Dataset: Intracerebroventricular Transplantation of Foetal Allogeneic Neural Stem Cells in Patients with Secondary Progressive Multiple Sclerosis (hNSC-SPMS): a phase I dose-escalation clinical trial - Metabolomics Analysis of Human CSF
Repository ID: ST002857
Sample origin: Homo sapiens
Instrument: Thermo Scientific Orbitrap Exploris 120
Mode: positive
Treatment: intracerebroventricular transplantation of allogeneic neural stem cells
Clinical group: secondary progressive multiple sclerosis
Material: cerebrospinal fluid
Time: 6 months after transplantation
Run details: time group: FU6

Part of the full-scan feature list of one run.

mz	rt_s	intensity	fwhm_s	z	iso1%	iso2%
156.990	228	5.0e5	1	-	-	-
200.972	228	3.7e5	7	-	-	-
224.989	228	2.9e5	5	-	-	-
168.919	228	2.1e5	3	-	-	-
95.044	228	7.5e5	1	-	-	-
209.946	228	5.0e5	2	-	-	-
354.932	228	3.5e5	3	-	-	-
78.999	228	3.5e5	4	-	-	-
123.040	228	3.4e5	2	-	-	-
114.558	228	3.0e5	2	-	-	-
355.876	228	2.8e5	2	-	-	-
206.018	228	2.3e5	4	-	-	-
521.118	228	2.3e5	4	1	53	-
143.959	228	9.0e5	2	-	-	-
330.916	228	8.8e5	2	-	-	-
185.983	228	7.9e5	2	-	-	-
100.014	228	7.8e5	2	-	-	-
167.986	228	7.2e5	2	-	-	-
132.035	228	6.6e5	3	-	-	-
119.528	228	6.5e5	2	-	-	-
101.509	228	6.3e5	2	-	-	-
407.566	228	6.2e5	2	-	-	-
327.919	228	6.1e5	1	-	-	-
407.066	228	6.0e5	2	-	-	-
226.012	228	4.8e5	2	-	-	-
142.991	228	4.6e5	2	-	-	-
118.029	228	4.5e5	1	-	-	-
112.517	228	4.4e5	2	-	-	-
188.979	228	4.4e5	3	-	-	-
133.530	228	4.3e5	2	-	-	-
409.064	228	4.2e5	1	-	-	-
131.035	228	4.1e5	1	-	-	-
184.485	228	3.9e5	5	-	-	-
113.518	228	3.6e5	2	-	-	-
332.911	228	3.3e5	1	-	-	-
421.772	228	3.2e5	2	2	58	-
157.989	228	3.0e5	2	-	-	-
120.526	228	3.0e5	1	-	-	-
69.994	228	3.0e5	2	-	-	-
143.981	228	2.8e5	2	-	-	-
314.850	228	2.6e5	3	-	-	-
255.939	228	2.5e5	1	-	-	-
307.900	228	2.3e5	1	-	-	-
208.015	228	2.1e5	2	-	-	-
303.904	228	1.9e5	3	-	-	-
164.992	228	1.7e5	2	-	-	-
74.531	228	1.7e5	2	-	-	-
331.915	228	1.7e5	3	-	-	-
399.764	228	1.7e5	1	-	-	-
168.976	228	1.5e5	2	-	-	-
122.547	229	9.1e5	2	-	-	-
102.536	229	6.5e5	2	-	-	-
408.066	229	6.2e5	2	2	59	-
158.986	229	5.7e5	3	-	-	-
271.916	229	5.3e5	2	-	-	-
94.545	229	4.7e5	2	-	-	-
117.960	229	4.0e5	6	-	-	-
188.000	229	3.9e5	1	-	-	-
145.954	229	3.7e5	2	-	-	-
158.972	229	3.6e5	2	-	-	-
101.012	229	3.0e5	2	-	-	-
133.033	229	3.0e5	2	-	-	-
83.536	229	2.9e5	2	-	-	-
68.495	229	2.7e5	2	-	-	-
154.486	229	2.7e5	2	-	-	-
291.885	229	2.7e5	2	-	-	-
211.011	229	2.6e5	2	-	-	-
113.528	229	2.4e5	4	-	-	-
130.035	229	2.4e5	2	-	-	-
246.863	229	2.3e5	4	-	-	-
91.028	229	2.2e5	2	-	-	-
101.010	229	2.1e5	2	-	-	-
129.524	229	2.1e5	3	-	-	-
313.929	229	1.8e5	5	-	-	-
760.585	229	1.7e5	2	-	-	-
312.943	229	1.7e5	2	-	-	-
160.970	229	1.6e5	5	-	-	-
187.982	229	1.6e5	3	-	-	-
221.994	229	1.4e5	4	-	-	-
441.812	229	1.3e5	2	-	-	-
132.032	229	1.0e5	2	-	-	-
224.012	229	8.4e5	4	-	-	-
115.516	229	7.9e5	2	-	-	-
433.298	229	7.4e5	3	2	76	-
149.988	229	7.1e5	1	-	-	-
172.005	229	6.3e5	1	-	-	-
297.880	229	6.0e5	1	-	-	-
420.290	229	5.4e5	2	2	47	-
175.492	229	5.2e5	2	-	-	-
629.195	229	5.2e5	6	1	59	-
119.029	229	4.9e5	2	-	-	-
407.756	229	4.1e5	2	2	49	-
130.958	229	4.0e5	2	-	-	-
131.022	229	4.0e5	4	-	-	-
183.982	229	3.9e5	3	-	-	-
119.523	229	3.5e5	6	-	-	-
185.997	229	2.9e5	4	-	-	-
228.008	229	2.4e5	2	-	-	-
143.997	229	2.4e5	2	-	-	-
196.994	229	2.3e5	4	-	-	-
121.023	229	2.2e5	2	-	-	-
155.975	229	2.0e5	4	-	-	-
239.237	229	2.0e5	5	-	-	-
163.491	229	1.8e5	2	-	-	-
427.795	229	1.8e5	2	-	-	-
123.523	229	1.5e5	2	-	-	-
83.039	229	1.1e5	1	-	-	-
334.913	229	9.9e4	2	-	-	-
434.306	229	7.4e5	2	2	65	-
338.906	229	6.7e5	2	-	-	-
296.038	229	6.2e5	4	-	-	-
200.000	229	6.1e5	4	-	-	-
200.996	229	6.0e5	3	-	-	-
203.022	229	5.3e5	3	-	-	-
114.519	229	5.3e5	2	-	-	-
299.879	229	5.2e5	1	-	-	-
340.905	229	5.0e5	2	-	-	-
167.963	229	4.6e5	2	-	-	-
92.504	229	4.3e5	2	-	-	-
213.011	229	3.5e5	2	-	-	-
313.894	229	3.4e5	2	-	-	-
132.955	229	3.2e5	2	-	-	-
67.996	229	3.2e5	3	-	-	-
161.494	229	3.1e5	3	-	-	-
249.957	229	2.7e5	2	-	-	-
333.548	229	2.3e5	4	2	65	-
96.515	229	2.2e5	2	-	-	-
169.960	229	2.2e5	3	-	-	-
398.341	229	2.0e5	2	-	-	-
70.013	229	2.0e5	2	-	-	-
407.346	229	1.9e5	3	-	-	-
315.890	229	1.9e5	2	-	-	-
164.981	229	1.8e5	4	-	-	-
104.030	229	1.8e5	2	-	-	-
522.137	229	1.7e5	8	-	-	-
134.954	229	1.6e5	1	-	-	-
175.480	229	1.5e5	4	-	-	-
105.009	229	1.5e5	2	-	-	-
127.039	229	1.3e5	2	-	-	-
433.307	229	1.3e5	2	-	-	-
160.964	229	1.1e5	2	-	-	-
413.267	229	1.1e5	4	-	-	-
285.894	230	7.4e5	4	-	-	-
121.958	230	3.9e5	4	-	-	-
261.465	230	3.8e5	3	-	-	-
95.003	230	3.7e5	2	-	-	-
150.996	230	3.2e5	5	-	-	-
104.008	230	3.2e5	2	-	-	-
157.974	230	3.0e5	4	-	-	-
201.991	230	2.8e5	6	-	-	-
162.984	230	2.7e5	4	-	-	-
140.981	230	2.7e5	1	-	-	-
122.525	230	2.6e5	1	-	-	-
161.995	230	2.5e5	4	-	-	-
118.017	230	2.4e5	4	-	-	-
215.008	230	2.2e5	3	-	-	-
147.970	230	2.2e5	4	-	-	-
95.004	230	2.2e5	4	-	-	-
297.037	230	2.1e5	4	-	-	-
108.518	230	2.0e5	4	-	-	-
405.824	230	1.8e5	3	-	-	-
186.000	230	1.7e5	1	-	-	-
108.524	230	1.5e5	2	-	-	-
788.618	230	1.4e5	3	-	-	-
227.944	230	1.4e5	2	-	-	-
134.530	230	1.2e5	2	-	-	-
78.499	230	1.1e5	3	-	-	-
397.333	230	1.1e5	3	-	-	-
224.992	230	1.1e5	6	-	-	-
785.654	230	1.1e5	3	-	-	-
137.988	230	6.9e5	5	-	-	-
326.920	230	6.1e5	4	-	-	-
213.946	230	4.4e5	3	-	-	-
555.176	230	4.0e5	30	-	-	-
155.987	230	3.9e5	2	-	-	-
359.819	230	3.3e5	4	2	52	-
103.011	230	2.5e5	2	-	-	-
234.634	230	2.5e5	3	-	-	-
123.955	230	2.4e5	3	-	-	-
177.981	230	2.3e5	4	-	-	-
108.015	230	2.3e5	3	-	-	-
117.026	230	2.0e5	7	-	-	-
107.518	230	2.0e5	5	-	-	-
128.951	230	2.0e5	4	-	-	-
119.515	230	1.9e5	4	-	-	-
149.988	230	9.1e5	4	-	-	-
142.962	230	7.2e5	4	-	-	-
131.035	230	6.9e5	3	-	-	-
196.017	230	6.8e5	4	-	-	-
114.964	230	6.7e5	5	-	-	-
107.020	230	5.8e5	4	-	-	-
172.006	230	5.7e5	4	-	-	-
125.530	230	4.1e5	4	-	-	-
407.820	230	3.6e5	4	-	-	-
172.977	230	3.4e5	4	-	-	-
117.024	230	3.1e5	3	-	-	-
122.964	230	2.8e5	4	-	-	-
181.993	230	2.5e5	4	-	-	-
169.006	230	2.3e5	3	-	-	-
248.649	230	2.1e5	2	-	-	-
